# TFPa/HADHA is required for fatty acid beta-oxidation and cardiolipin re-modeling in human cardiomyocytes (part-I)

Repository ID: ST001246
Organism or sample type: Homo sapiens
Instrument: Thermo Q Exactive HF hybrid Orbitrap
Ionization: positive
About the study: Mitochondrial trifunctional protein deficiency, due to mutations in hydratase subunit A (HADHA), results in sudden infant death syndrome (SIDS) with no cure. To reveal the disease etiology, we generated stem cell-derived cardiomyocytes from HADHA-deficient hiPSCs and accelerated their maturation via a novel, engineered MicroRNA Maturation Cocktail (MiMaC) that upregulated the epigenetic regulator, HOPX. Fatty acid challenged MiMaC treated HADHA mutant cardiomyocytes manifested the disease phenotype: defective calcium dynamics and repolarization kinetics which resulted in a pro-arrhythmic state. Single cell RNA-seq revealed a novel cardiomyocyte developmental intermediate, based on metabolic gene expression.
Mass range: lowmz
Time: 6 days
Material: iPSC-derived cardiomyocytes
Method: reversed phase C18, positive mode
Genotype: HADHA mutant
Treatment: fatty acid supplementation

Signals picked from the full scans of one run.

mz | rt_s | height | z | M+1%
218.9199 | 424 | 2.3e5 | - | -
164.9301 | 424 | 2.1e5 | - | -
685.5170 | 424 | 2.1e5 | - | -
310.3127 | 424 | 2.0e5 | - | -
664.5879 | 424 | 9.9e5 | 1 | 48
148.3966 | 424 | 4.8e5 | - | -
652.6745 | 424 | 3.6e5 | - | -
148.4004 | 424 | 3.2e5 | - | -
214.1088 | 424 | 2.2e5 | - | -
666.6875 | 425 | 9.6e5 | 1 | 51
631.5542 | 425 | 4.4e5 | 1 | 47
1186.1887 | 425 | 3.7e5 | - | -
124.0871 | 425 | 3.6e5 | - | -
148.6475 | 425 | 2.0e5 | - | -
708.7345 | 425 | 1.6e5 | 1 | 43
637.6357 | 425 | 9.2e5 | - | -
132.1383 | 425 | 7.1e5 | - | -
651.6509 | 426 | 2.3e5 | - | -
653.6749 | 426 | 1.8e5 | - | -
651.5327 | 426 | 1.6e5 | - | -
214.1484 | 426 | 2.0e5 | - | -
214.0674 | 426 | 1.6e5 | - | -
214.0337 | 427 | 2.1e5 | - | -
130.1541 | 428 | 1.7e5 | - | -
780.5880 | 428 | 5.1e5 | 1 | 57
688.6216 | 428 | 3.9e5 | 1 | 53
666.6399 | 428 | 3.4e5 | 1 | 56
579.2927 | 428 | 2.7e5 | - | -
130.1663 | 428 | 1.9e5 | - | -
691.4178 | 428 | 1.9e5 | 1 | 48
758.6060 | 429 | 1.2e6 | 1 | 49
695.5591 | 429 | 7.2e5 | 1 | 52
690.6028 | 429 | 3.9e5 | 1 | 50
802.5698 | 429 | 3.0e5 | 1 | 48
135.0838 | 429 | 4.5e5 | 1 | 10
164.9206 | 429 | 1.8e5 | - | -
194.1175 | 429 | 3.4e5 | - | -
214.1452 | 430 | 1.7e5 | - | -
217.9672 | 430 | 1.6e5 | - | -
158.1539 | 430 | 1.5e5 | - | -
519.4745 | 431 | 3.1e5 | 1 | 30
142.0041 | 431 | 2.5e5 | - | -
269.2264 | 431 | 1.4e6 | - | -
841.7164 | 431 | 9.1e5 | 1 | 49
270.2295 | 431 | 4.3e5 | - | -
653.5478 | 431 | 1.9e5 | - | -
863.6976 | 432 | 2.3e5 | 1 | 62
279.1452 | 432 | 2.2e5 | - | -
130.1533 | 432 | 1.9e5 | - | -
129.1023 | 432 | 6.0e5 | - | -
279.1523 | 432 | 3.9e5 | - | -
531.4886 | 433 | 2.0e5 | - | -
304.2115 | 433 | 1.6e5 | - | -
838.1839 | 434 | 4.7e5 | - | -
895.6405 | 434 | 4.2e5 | 1 | 60
844.6794 | 434 | 2.4e5 | 1 | 56
866.6606 | 434 | 1.9e5 | 2 | 81
853.6557 | 434 | 1.7e5 | 1 | 68
905.6699 | 434 | 4.9e5 | 1 | 48
203.9214 | 434 | 1.8e5 | - | -
214.0311 | 434 | 1.9e5 | - | -
214.1126 | 435 | 1.6e5 | - | -
690.6036 | 435 | 3.2e5 | 1 | 55
214.9526 | 435 | 1.9e5 | - | -
213.2325 | 435 | 1.8e5 | - | -
785.6251 | 435 | 1.7e5 | - | -
531.9900 | 435 | 1.5e5 | - | -
692.6198 | 436 | 5.9e5 | 1 | 58
748.6825 | 436 | 2.0e5 | 1 | 50
734.6660 | 436 | 1.7e5 | - | -
696.5623 | 436 | 2.7e5 | - | -
685.5172 | 437 | 6.8e5 | 1 | 45
784.6214 | 437 | 4.5e5 | - | -
341.3054 | 437 | 2.5e5 | - | -
870.6942 | 437 | 2.2e5 | - | -
213.2287 | 437 | 2.0e5 | - | -
214.9559 | 437 | 1.9e5 | - | -
130.1532 | 437 | 1.8e5 | - | -
152.0473 | 438 | 2.8e5 | - | -
130.1614 | 438 | 4.6e5 | - | -
279.1772 | 438 | 2.4e5 | - | -
196.1799 | 438 | 2.1e5 | - | -
210.0584 | 438 | 1.6e5 | - | -
432.2381 | 438 | 1.6e5 | - | -
691.4181 | 439 | 1.9e5 | - | -
579.2929 | 440 | 2.9e5 | - | -
164.9206 | 440 | 2.1e5 | - | -
577.5170 | 440 | 3.5e5 | 1 | 55
537.3946 | 440 | 2.5e5 | - | -
214.1018 | 441 | 9.8e5 | - | -
603.5325 | 441 | 3.9e5 | 1 | 47
130.1534 | 441 | 1.9e5 | - | -
135.0838 | 442 | 5.3e5 | - | -
214.9547 | 442 | 2.1e5 | - | -
213.2320 | 442 | 1.9e5 | - | -
832.2413 | 442 | 7.0e5 | 1 | 76
810.6367 | 442 | 1.9e5 | - | -
214.0706 | 442 | 2.3e5 | - | -
619.5276 | 443 | 1.7e6 | 1 | 44
614.5721 | 443 | 7.6e5 | 1 | 40
635.5011 | 443 | 2.5e5 | 1 | 21
149.0164 | 443 | 1.8e5 | - | -
178.0951 | 443 | 1.9e5 | - | -
342.1679 | 444 | 1.8e5 | - | -
196.1799 | 444 | 1.8e5 | - | -
214.1158 | 445 | 1.7e5 | - | -
607.6136 | 445 | 3.3e5 | 1 | 42
640.5877 | 445 | 1.9e6 | 1 | 41
661.5170 | 445 | 3.6e5 | 1 | 53
671.5596 | 445 | 3.5e5 | - | -
668.6187 | 445 | 3.1e5 | 1 | 43
279.1411 | 445 | 2.5e5 | - | -
220.9345 | 445 | 2.4e5 | - | -
605.5500 | 445 | 1.9e5 | 1 | 29
196.1592 | 445 | 1.9e5 | - | -
130.1533 | 446 | 2.0e5 | - | -
214.1088 | 446 | 2.3e5 | - | -
214.0670 | 446 | 1.6e5 | - | -
666.6035 | 448 | 3.7e5 | - | -
672.5632 | 448 | 1.9e5 | - | -
198.1768 | 448 | 3.0e5 | - | -
269.2263 | 449 | 3.2e5 | 1 | 19
279.1452 | 449 | 2.3e5 | - | -
279.1772 | 449 | 2.2e5 | - | -
213.2319 | 449 | 2.0e5 | - | -
214.9528 | 449 | 1.9e5 | - | -
580.6026 | 449 | 2.3e5 | 1 | 25
738.5979 | 449 | 2.1e5 | 1 | 27
667.6060 | 449 | 1.6e5 | - | -
735.7340 | 449 | 1.5e6 | 1 | 53
749.7495 | 449 | 6.6e5 | 1 | 61
692.6665 | 449 | 4.9e5 | - | -
834.6792 | 449 | 4.9e5 | 1 | 54
686.5851 | 449 | 4.1e5 | 1 | 46
948.7635 | 449 | 3.4e5 | 1 | 56
693.6872 | 449 | 2.6e5 | 1 | 59
728.5697 | 449 | 2.4e5 | - | -
750.5580 | 449 | 2.3e5 | - | -
1060.8867 | 449 | 1.9e5 | 1 | 50
604.6026 | 450 | 1.0e6 | 1 | 50
709.7185 | 450 | 4.3e5 | 1 | 46
812.6976 | 450 | 2.4e5 | 1 | 66
723.7333 | 450 | 1.9e5 | 1 | 67
196.1795 | 451 | 1.5e5 | - | -
214.1017 | 452 | 1.0e6 | - | -
214.0706 | 452 | 3.1e5 | - | -
217.9695 | 452 | 1.7e5 | - | -
210.3122 | 452 | 1.7e5 | - | -
654.6160 | 453 | 2.4e5 | - | -
196.1591 | 453 | 1.8e5 | - | -
719.7390 | 453 | 1.8e5 | - | -
606.6185 | 453 | 9.2e5 | 1 | 36
632.6319 | 453 | 7.7e5 | 1 | 45
129.1023 | 453 | 5.6e5 | - | -
130.1533 | 453 | 1.9e5 | - | -
124.0871 | 453 | 3.2e5 | - | -
247.1666 | 453 | 2.1e5 | - | -
196.1803 | 453 | 2.1e5 | - | -
628.6006 | 454 | 3.7e5 | 1 | 38
369.3517 | 454 | 3.4e5 | 1 | 36
619.5061 | 454 | 3.0e5 | 1 | 50
653.5479 | 454 | 1.9e5 | - | -
342.1677 | 454 | 1.7e5 | - | -
580.2962 | 454 | 1.6e5 | - | -
132.1383 | 457 | 7.2e5 | 1 | 6
691.4182 | 457 | 2.0e5 | - | -
196.1590 | 458 | 1.8e5 | - | -
135.0838 | 459 | 5.2e5 | - | -
214.1484 | 459 | 2.1e5 | - | -
210.3152 | 459 | 1.7e5 | - | -
138.1278 | 459 | 1.6e5 | - | -
368.2701 | 459 | 1.6e5 | - | -
692.4212 | 459 | 1.6e5 | - | -
217.9700 | 460 | 1.6e5 | - | -
318.1183 | 460 | 1.5e5 | - | -
214.0332 | 460 | 2.2e5 | - | -
132.1383 | 461 | 6.4e5 | - | -
130.1536 | 461 | 2.1e5 | - | -
214.0670 | 461 | 2.0e5 | - | -
210.3121 | 461 | 1.7e5 | - | -
214.0304 | 461 | 1.6e5 | - | -
279.1410 | 462 | 2.5e5 | - | -
130.1535 | 462 | 2.0e5 | - | -
149.0164 | 462 | 1.9e5 | - | -
672.6256 | 462 | 1.6e5 | - | -
524.4589 | 463 | 3.5e5 | 1 | 48
218.9199 | 463 | 3.2e5 | - | -
164.9206 | 463 | 2.4e5 | - | -
149.0298 | 463 | 1.8e5 | - | -
697.5747 | 463 | 5.9e5 | 1 | 43
350.2544 | 463 | 2.2e5 | - | -
786.6365 | 463 | 1.6e5 | - | -
547.4486 | 464 | 2.9e5 | 1 | 35
142.9482 | 464 | 1.6e5 | - | -
621.6294 | 464 | 6.4e5 | 1 | 54
692.6191 | 464 | 3.9e5 | 1 | 60
130.1647 | 464 | 2.6e5 | - | -
196.1803 | 464 | 2.0e5 | - | -
663.4529 | 465 | 1.8e5 | - | -
708.7338 | 465 | 2.6e5 | 1 | 52
643.6112 | 465 | 2.5e5 | - | -
189.1638 | 465 | 2.1e5 | - | -
573.4646 | 466 | 5.8e5 | - | -
145.1012 | 466 | 1.9e5 | - | -
574.4675 | 467 | 2.6e5 | - | -
214.9553 | 467 | 2.2e5 | - | -
213.2293 | 467 | 2.2e5 | - | -
589.4377 | 467 | 1.8e5 | - | -
550.4745 | 468 | 3.5e5 | 1 | 40
142.9964 | 469 | 1.6e5 | - | -
658.6107 | 470 | 2.0e5 | - | -
130.1532 | 470 | 1.9e5 | - | -
636.6288 | 471 | 1.7e5 | 1 | 58
236.0727 | 473 | 9.6e5 | - | -
906.2596 | 473 | 5.0e5 | 1 | 85
135.0838 | 473 | 4.6e5 | - | -
547.5062 | 473 | 3.7e5 | 1 | 37
909.2578 | 474 | 2.1e5 | 1 | 57
135.0838 | 475 | 5.4e5 | - | -
214.1053 | 475 | 5.3e5 | - | -
214.0705 | 475 | 2.5e5 | - | -
214.1120 | 475 | 1.8e5 | - | -
303.1471 | 478 | 3.0e5 | - | -
279.1771 | 478 | 2.7e5 | - | -
278.8935 | 478 | 2.0e5 | - | -
226.9514 | 478 | 1.0e6 | - | -
130.1533 | 478 | 2.4e5 | - | -
196.1593 | 479 | 2.2e5 | - | -
149.0163 | 479 | 2.1e5 | - | -
605.5481 | 479 | 2.4e5 | 1 | 41
342.1678 | 479 | 1.9e5 | - | -
819.6257 | 479 | 1.5e5 | - | -
279.1451 | 480 | 2.4e5 | - | -
214.0688 | 480 | 2.3e5 | - | -
214.0316 | 480 | 2.2e5 | - | -
301.1946 | 480 | 1.8e5 | - | -
647.5586 | 480 | 1.0e6 | 1 | 40
135.0838 | 480 | 4.8e5 | - | -
642.6029 | 480 | 3.0e5 | 1 | 49
580.2958 | 480 | 1.9e5 | - | -
142.0040 | 481 | 2.2e5 | - | -
214.1087 | 481 | 2.9e5 | - | -
130.1537 | 482 | 2.0e5 | - | -
129.1023 | 482 | 5.7e5 | - | -
149.0303 | 482 | 1.8e5 | - | -
216.9227 | 482 | 8.4e5 | - | -
288.9219 | 482 | 2.7e5 | - | -
164.9300 | 482 | 2.7e5 | - | -
432.2380 | 483 | 1.7e5 | - | -
318.1183 | 483 | 1.7e5 | - | -
698.6431 | 485 | 3.2e5 | 1 | 59
676.6605 | 485 | 2.3e5 | - | -
130.1614 | 486 | 5.9e5 | - | -
218.1511 | 486 | 1.6e5 | - | -
608.6340 | 487 | 2.0e5 | 1 | 48
198.1768 | 488 | 3.1e5 | - | -
279.1452 | 488 | 2.3e5 | - | -
632.6341 | 488 | 9.9e5 | 1 | 47
737.7498 | 488 | 3.1e5 | 1 | 53
950.7783 | 488 | 2.0e5 | 1 | 90
688.6009 | 488 | 1.9e5 | - | -
751.7645 | 488 | 1.6e5 | - | -
214.0707 | 489 | 2.1e5 | - | -
214.0342 | 489 | 2.1e5 | - | -
142.9964 | 489 | 1.9e5 | - | -
210.3152 | 489 | 1.7e5 | - | -
652.6511 | 489 | 4.1e5 | - | -
214.1464 | 489 | 2.0e5 | - | -
213.2319 | 490 | 2.0e5 | - | -
214.9542 | 491 | 2.0e5 | - | -
634.6499 | 491 | 3.5e5 | 1 | 58
656.6318 | 491 | 1.8e5 | - | -
135.0838 | 492 | 5.6e5 | - | -
259.1474 | 492 | 2.1e5 | - | -
142.0040 | 493 | 2.5e5 | - | -
210.3131 | 493 | 1.7e5 | - | -
214.1156 | 494 | 1.7e5 | - | -
691.4185 | 494 | 3.0e5 | - | -
196.1801 | 494 | 1.9e5 | - | -
196.1592 | 496 | 2.0e5 | - | -
130.1533 | 496 | 2.3e5 | - | -
121.0285 | 496 | 2.0e5 | - | -
243.9417 | 496 | 1.6e5 | - | -
279.1452 | 496 | 2.2e5 | - | -
129.1023 | 497 | 6.3e5 | - | -
124.0871 | 497 | 3.4e5 | - | -
214.0313 | 497 | 1.8e5 | - | -
213.2287 | 497 | 1.6e5 | - | -
151.0275 | 497 | 1.6e5 | - | -
318.1183 | 498 | 1.7e5 | - | -
210.0843 | 498 | 1.5e5 | - | -
338.3417 | 498 | 1.8e5 | - | -
149.0302 | 499 | 1.6e5 | - | -
252.0457 | 500 | 1.5e5 | - | -
196.1798 | 500 | 1.9e5 | - | -
429.2402 | 501 | 3.6e5 | - | -
537.3948 | 501 | 2.8e5 | - | -
692.4215 | 501 | 1.9e5 | - | -
980.2780 | 501 | 4.5e5 | 1 | 83
217.9671 | 502 | 1.7e5 | - | -
210.3147 | 502 | 1.6e5 | - | -
178.0951 | 502 | 2.5e5 | - | -
135.0838 | 502 | 5.1e5 | - | -
414.2696 | 503 | 9.3e5 | - | -
196.1802 | 504 | 1.9e5 | - | -
258.1498 | 504 | 1.8e5 | - | -
362.9263 | 504 | 1.8e5 | - | -
552.4901 | 504 | 2.6e5 | 1 | 48
135.0838 | 506 | 4.9e5 | - | -
812.6556 | 507 | 9.4e5 | 1 | 53
817.6108 | 507 | 8.6e5 | 1 | 70
795.6285 | 507 | 2.8e5 | 1 | 58
279.1452 | 507 | 2.5e5 | - | -
132.1383 | 507 | 7.6e5 | - | -
840.6854 | 507 | 2.1e5 | 1 | 78
580.2962 | 507 | 1.9e5 | - | -
130.1535 | 508 | 2.1e5 | - | -
125.1074 | 509 | 4.2e5 | - | -
342.1678 | 509 | 2.4e5 | - | -
158.9641 | 509 | 2.3e5 | - | -
579.2929 | 509 | 4.7e5 | - | -
198.1768 | 509 | 2.9e5 | - | -
211.1935 | 511 | 4.3e5 | - | -
415.2726 | 511 | 1.7e5 | - | -
317.1150 | 512 | 8.1e5 | - | -
196.1592 | 512 | 1.9e5 | - | -
196.1797 | 512 | 1.7e5 | - | -
130.1536 | 512 | 2.2e5 | - | -
575.5373 | 512 | 1.8e5 | 1 | 29
149.0165 | 512 | 1.8e5 | - | -
225.2093 | 513 | 3.8e5 | - | -
196.1788 | 514 | 1.8e5 | - | -
214.0305 | 514 | 1.6e5 | - | -
213.2305 | 515 | 1.7e5 | - | -
214.9526 | 515 | 1.7e5 | - | -
214.1087 | 515 | 2.4e5 | - | -
214.0647 | 515 | 1.8e5 | - | -
130.1660 | 516 | 2.2e5 | - | -
130.1613 | 516 | 5.0e5 | - | -
214.0335 | 516 | 1.8e5 | - | -
130.1541 | 517 | 1.9e5 | - | -
269.2262 | 517 | 1.5e5 | - | -
352.8975 | 518 | 2.1e5 | - | -
196.1797 | 518 | 2.0e5 | - | -
214.1480 | 519 | 2.4e5 | - | -
214.0703 | 520 | 2.5e5 | - | -
206.8939 | 520 | 2.1e5 | - | -
213.2314 | 521 | 1.6e5 | - | -
371.2404 | 522 | 2.9e5 | - | -
210.3150 | 523 | 1.6e5 | - | -
130.1544 | 524 | 2.1e5 | - | -
130.1535 | 525 | 2.1e5 | - | -
135.0838 | 525 | 6.1e5 | - | -
218.1509 | 525 | 1.9e5 | - | -
196.1801 | 525 | 1.8e5 | - | -
326.2232 | 525 | 1.7e5 | - | -
214.1122 | 525 | 1.7e5 | - | -
187.0617 | 526 | 6.1e5 | - | -
573.4880 | 527 | 1.2e6 | 1 | 35
184.1445 | 527 | 1.6e5 | - | -
217.9670 | 527 | 1.7e5 | - | -
214.9528 | 528 | 1.6e5 | - | -
1056.2968 | 528 | 4.1e5 | 1 | 50
1054.2972 | 528 | 3.7e5 | 1 | 75
612.5927 | 528 | 2.1e5 | - | -
601.5100 | 528 | 1.5e6 | 1 | 19
236.1676 | 528 | 9.6e5 | - | -
532.4394 | 528 | 3.1e5 | - | -
760.5852 | 528 | 2.5e5 | - | -
198.1767 | 529 | 2.8e5 | 1 | 21
149.0304 | 529 | 1.9e5 | - | -
419.3156 | 529 | 1.8e5 | - | -
415.2116 | 529 | 1.7e5 | - | -
210.3119 | 529 | 1.7e5 | - | -
909.7445 | 530 | 5.0e5 | - | -
393.2901 | 530 | 4.3e5 | - | -
197.0808 | 530 | 1.9e5 | - | -
130.1531 | 530 | 1.8e5 | - | -
761.5878 | 530 | 1.7e5 | - | -
331.2479 | 530 | 1.6e5 | - | -
910.7641 | 531 | 7.9e5 | 1 | 69
196.1590 | 531 | 1.8e5 | - | -
130.1614 | 531 | 5.6e5 | - | -
887.6887 | 531 | 2.9e5 | 1 | 55
214.1455 | 532 | 2.0e5 | - | -
214.1018 | 532 | 1.0e6 | - | -
214.0706 | 532 | 2.5e5 | - | -
259.1475 | 532 | 2.4e5 | - | -
301.1947 | 533 | 2.1e5 | - | -
196.1797 | 533 | 1.8e5 | - | -
214.9515 | 533 | 1.7e5 | - | -
213.2333 | 533 | 1.6e5 | - | -
210.3137 | 534 | 1.9e5 | - | -
214.0310 | 534 | 1.9e5 | - | -
480.3955 | 534 | 2.0e5 | - | -
132.1383 | 535 | 8.7e5 | - | -
625.5190 | 535 | 8.1e5 | 1 | 39
560.4706 | 535 | 1.6e5 | - | -
130.1533 | 535 | 2.4e5 | - | -
142.9964 | 536 | 1.9e5 | - | -
